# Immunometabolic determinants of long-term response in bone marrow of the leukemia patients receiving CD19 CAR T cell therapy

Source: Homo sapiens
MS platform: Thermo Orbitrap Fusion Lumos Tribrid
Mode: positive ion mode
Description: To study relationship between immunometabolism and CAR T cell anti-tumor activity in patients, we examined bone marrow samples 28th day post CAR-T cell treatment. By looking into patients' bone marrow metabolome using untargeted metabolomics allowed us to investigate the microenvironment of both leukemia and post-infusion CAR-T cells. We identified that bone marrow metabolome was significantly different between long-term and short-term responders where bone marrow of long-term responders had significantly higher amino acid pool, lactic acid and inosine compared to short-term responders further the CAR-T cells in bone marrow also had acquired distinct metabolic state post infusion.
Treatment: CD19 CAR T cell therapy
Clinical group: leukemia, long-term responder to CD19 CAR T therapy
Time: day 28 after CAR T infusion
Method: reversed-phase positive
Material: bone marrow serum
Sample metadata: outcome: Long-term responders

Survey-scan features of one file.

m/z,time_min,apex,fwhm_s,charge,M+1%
579.498,12.28,1.2e6,8,1,43
111.020,12.29,4.0e6,6,-,-
615.456,12.29,1.9e6,4,2,60
593.442,12.29,1.6e6,3,2,49
571.429,12.31,1.7e6,3,2,55
549.416,12.32,1.3e6,4,2,71
328.212,12.32,9.6e5,76,-,-
128.107,12.32,8.8e5,53,-,-
527.403,12.33,9.7e5,3,2,67
111.020,12.38,3.3e6,11,-,-
178.288,12.43,2.0e6,2,-,-
125.090,12.48,2.1e6,2,-,-
111.092,12.48,1.8e6,5,-,-
582.593,12.50,1.0e6,10,-,-
559.517,12.53,1.5e6,10,1,35
123.080,12.56,5.5e6,6,-,-
377.167,12.61,1.5e6,76,-,-
599.465,12.62,2.3e6,13,-,-
967.597,12.64,2.8e6,3,1,64
178.287,12.64,2.4e6,4,-,-
484.303,12.64,1.3e6,5,-,-
484.804,12.64,1.3e6,5,-,-
462.270,12.65,1.2e6,41,-,-
1298.361,12.65,1.2e6,20,1,57
600.468,12.65,1.0e6,15,-,-
601.480,12.66,2.1e6,11,-,-
178.291,12.66,1.4e6,7,-,-
1294.363,12.67,1.7e6,31,-,-
621.501,12.67,9.8e5,10,-,-
1295.364,12.68,2.2e6,25,-,-
274.165,12.68,1.6e6,32,-,-
378.212,12.68,1.5e6,30,-,-
179.107,12.68,1.1e6,33,-,-
294.134,12.68,1.0e6,24,-,-
325.126,12.68,8.8e5,12,-,-
579.460,12.68,8.7e5,5,-,-
114.091,12.68,8.1e5,35,-,-
575.465,12.69,1.0e6,5,-,-
602.484,12.69,9.2e5,7,-,-
332.170,12.69,8.2e5,13,-,-
